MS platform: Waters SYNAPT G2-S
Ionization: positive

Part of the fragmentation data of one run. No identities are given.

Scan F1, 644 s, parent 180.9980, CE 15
'146.9729': 100; '140.9460': 86; '168.0811': 81; '104.9831': 71; '123.1155': 59; '139.9800': 57; '136.9708': 55; '139.0839': 53; '165.1393': 50; '122.9542': 47; '166.0869': 38; '104.9474': 34; '122.9578': 19

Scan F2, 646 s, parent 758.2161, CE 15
'281.0499': 100; '341.0163': 50; '282.0503': 30; '221.0842': 29; '207.0319': 26; '283.0465': 24; '342.0176': 23; '147.0655': 21; '326.9632': 20; '758.2126': 20; '429.0856': 17; '503.1002': 16; '415.0359': 14; '355.0668': 11

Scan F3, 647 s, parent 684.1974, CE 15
'341.0164': 100; '429.0855': 65; '355.0676': 46; '221.0839': 36; '342.0171': 34; '266.9985': 27; '207.0328': 25; '684.1974': 23; '281.0488': 21; '147.0662': 19; '356.0679': 17; '430.0846': 16; '343.0139': 14; '324.9855': 13

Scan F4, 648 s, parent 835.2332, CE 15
'357.0665': 100; '355.0692': 80; '281.0501': 76; '356.0679': 51; '266.9981': 37; '221.0811': 34; '282.0527': 33; '835.2345': 29; '147.0652': 26; '283.0496': 26; '356.0775': 24; '222.0877': 21; '223.0800': 20; '358.0735': 19

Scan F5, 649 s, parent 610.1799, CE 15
'355.0673': 100; '266.9981': 70; '221.0826': 63; '281.0501': 53; '400.9853': 39; '356.0678': 37; '147.0663': 26; '401.9828': 20; '268.9933': 18; '415.0322': 14; '445.7513': 13; '382.1676': 13; '543.2272': 12; '356.0606': 12

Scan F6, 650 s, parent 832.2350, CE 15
'355.0672': 100; '281.0500': 66; '221.0839': 42; '356.0686': 39; '341.0173': 28; '266.9986': 27; '357.0699': 17; '282.0523': 16; '222.0842': 14; '207.0319': 12; '832.2305': 11; '147.0655': 11; '429.0846': 10; '415.0341': 9

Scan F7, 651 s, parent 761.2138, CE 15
'281.0494': 100; '282.0509': 46; '343.0196': 37; '505.1054': 32; '283.0474': 31; '221.0835': 31; '147.0658': 25; '431.0817': 22; '207.0331': 20; '761.2075': 19; '357.0667': 18; '208.0340': 17; '222.0856': 17; '284.0544': 16

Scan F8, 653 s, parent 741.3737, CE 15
'655.2584': 100; '656.2618': 75; '638.2335': 52; '672.2881': 46; '581.2532': 45; '689.3073': 42; '656.2368': 35; '692.2955': 31; '637.2441': 30; '691.2983': 29; '468.1939': 27; '627.2544': 27; '629.8148': 27; '632.6877': 25

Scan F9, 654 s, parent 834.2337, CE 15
'355.0688': 100; '281.0495': 90; '356.0692': 71; '357.0697': 50; '282.0508': 43; '341.0158': 33; '834.2366': 31; '147.0658': 25; '266.9992': 23; '221.0867': 23; '221.0816': 23; '357.0636': 23; '283.0455': 21; '207.0348': 19

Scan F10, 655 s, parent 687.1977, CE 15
'431.0863': 100; '343.0119': 98; '341.0164': 94; '342.0184': 54; '209.0290': 54; '221.0828': 53; '222.0864': 45; '207.0325': 37; '628.2731': 30; '398.6757': 29; '429.0828': 28; '343.0221': 28; '207.0270': 26; '357.0696': 25

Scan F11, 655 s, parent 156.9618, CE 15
'129.0704': 100; '115.1344': 43; '107.0481': 40; '143.0720': 37; '141.0214': 31; '115.0531': 23; '110.0716': 20

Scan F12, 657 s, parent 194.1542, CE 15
'138.9499': 100; '156.9623': 77; '135.0429': 39; '131.0709': 30; '139.0030': 30; '152.0494': 27; '146.0940': 27; '180.1324': 24; '154.0444': 18; '154.9840': 17; '109.1029': 16; '105.0565': 16; '106.0654': 14; '177.1138': 12

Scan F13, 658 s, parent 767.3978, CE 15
'682.2697': 100; '654.2641': 64; '751.3772': 63; '184.0730': 55; '683.2606': 48; '734.3417': 46; '762.8823': 45; '153.0715': 41; '700.2977': 41; '236.1515': 40; '758.5089': 37; '702.2818': 36; '661.2240': 34; '637.2463': 34

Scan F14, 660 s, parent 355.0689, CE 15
'294.1961': 100; '162.0920': 86; '154.0871': 83; '115.0580': 80; '251.9639': 80; '267.9942': 80; '294.0794': 79; '176.1257': 77; '143.0326': 76; '232.0990': 76; '216.9312': 72; '109.0256': 66; '168.0633': 66; '234.1693': 66

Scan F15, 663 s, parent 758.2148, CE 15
'281.0495': 100; '341.0170': 44; '282.0514': 32; '221.0842': 26; '355.0670': 22; '415.0349': 21; '147.0655': 20; '326.9637': 20; '207.0326': 19; '429.0871': 17; '503.1050': 16; '266.9961': 15; '758.2188': 15; '283.0464': 15

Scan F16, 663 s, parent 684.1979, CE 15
'341.0164': 100; '221.0837': 49; '429.0838': 46; '355.0681': 42; '266.9980': 37; '207.0323': 37; '342.0157': 32; '430.0874': 29; '147.0653': 25; '343.0160': 24; '281.0519': 23; '429.0922': 23; '431.0820': 18; '400.9842': 17

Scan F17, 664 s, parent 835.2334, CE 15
'357.0654': 100; '356.0697': 77; '355.0670': 73; '221.0834': 60; '281.0506': 60; '283.0494': 50; '835.2356': 41; '266.9973': 39; '358.0654': 37; '267.9969': 25; '207.0312': 24; '402.9784': 24; '282.0529': 22; '343.0149': 21

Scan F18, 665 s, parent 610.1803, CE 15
'281.0496': 100; '355.0694': 83; '355.0622': 65; '221.0856': 63; '356.0731': 51; '400.9834': 49; '267.0019': 43; '266.9951': 41; '147.0656': 32; '491.1903': 26; '401.9832': 25; '268.9975': 20; '415.0331': 19; '326.9641': 18

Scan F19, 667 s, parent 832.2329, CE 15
'355.0677': 100; '281.0497': 69; '221.0829': 40; '356.0685': 38; '266.9985': 32; '832.2318': 24; '282.0498': 21; '207.0318': 16; '147.0653': 14; '415.0339': 14; '357.0650': 14; '400.9794': 14; '326.9609': 13; '429.0874': 12

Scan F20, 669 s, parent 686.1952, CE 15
'341.0150': 100; '342.0175': 91; '431.0854': 89; '430.0864': 69; '221.0844': 67; '343.0132': 65; '147.0652': 48; '355.0680': 48; '356.0701': 32; '324.9842': 29; '149.0451': 29; '344.0122': 29; '432.0806': 27; '357.0669': 24

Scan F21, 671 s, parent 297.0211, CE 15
'109.0891': 100; '198.9160': 86; '265.0169': 84; '165.8126': 60; '194.0553': 52; '213.7927': 52; '248.9892': 51; '115.8512': 50; '222.1281': 50; '253.0447': 50; '138.0343': 49; '265.0495': 47; '290.7695': 46; '276.9945': 45

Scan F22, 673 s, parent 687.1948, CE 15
'343.0118': 100; '341.0157': 100; '431.0825': 99; '357.0653': 88; '432.0814': 68; '281.0462': 67; '342.0224': 66; '599.3492': 66; '602.2332': 63; '342.0137': 56; '344.0136': 54; '283.0493': 51; '430.0911': 45; '430.0785': 41

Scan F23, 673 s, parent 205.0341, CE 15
'192.1379': 100; '193.1464': 95; '178.1240': 62; '176.1093': 33; '162.0912': 25; '193.1379': 16; '144.1004': 15; '151.1003': 13; '156.9752': 13; '136.0752': 13; '194.1492': 12; '179.1241': 12; '159.0483': 10; '108.9602': 9

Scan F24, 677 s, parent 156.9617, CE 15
'110.0728': 100; '144.0791': 40; '110.0242': 36; '111.0762': 34; '140.9640': 26; '101.0400': 15

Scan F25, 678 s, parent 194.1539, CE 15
'138.9516': 100; '156.9608': 91; '164.1100': 27; '137.0811': 18; '137.0854': 17; '176.0473': 12; '139.1138': 12; '149.1154': 12; '124.0439': 11; '107.0669': 9; '155.9791': 9; '182.0544': 9; '194.1538': 8; '154.9788': 7

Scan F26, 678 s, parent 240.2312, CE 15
'222.1698': 100; '162.9861': 84; '156.9632': 79; '189.1134': 63; '122.9556': 60; '136.1101': 57; '120.9415': 52; '240.2348': 50; '224.1130': 50; '139.9485': 48; '163.9874': 45; '207.0903': 41; '137.9717': 37; '180.9985': 35

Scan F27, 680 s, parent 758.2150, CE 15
'281.0494': 100; '341.0165': 38; '282.0494': 28; '221.0830': 28; '147.0653': 26; '355.0673': 19; '207.0314': 18; '326.9644': 17; '283.0468': 16; '415.0337': 15; '342.0166': 13; '429.0860': 13; '343.0142': 12; '503.1020': 11

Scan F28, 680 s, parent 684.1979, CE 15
'341.0157': 100; '429.0851': 71; '221.0839': 53; '342.0151': 44; '355.0687': 44; '207.0320': 43; '266.9979': 33; '281.0507': 31; '343.0137': 29; '430.0891': 25; '684.2043': 19; '324.9835': 18; '357.0643': 17; '147.0643': 14

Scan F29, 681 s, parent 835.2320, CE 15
'355.0693': 100; '357.0675': 82; '281.0512': 63; '835.2332': 43; '356.0669': 33; '299.8299': 31; '222.0828': 31; '207.0324': 29; '221.0868': 29; '223.0807': 28; '282.0501': 27; '358.0641': 26; '342.0177': 26; '221.0813': 25

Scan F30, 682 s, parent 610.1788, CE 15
'355.0691': 100; '266.9988': 50; '281.0502': 34; '221.0830': 29; '400.9805': 22; '357.0620': 20; '356.0694': 18; '282.0503': 12; '265.0233': 11; '445.1888': 9; '149.0428': 9; '326.9646': 9; '508.1788': 8; '267.9972': 8
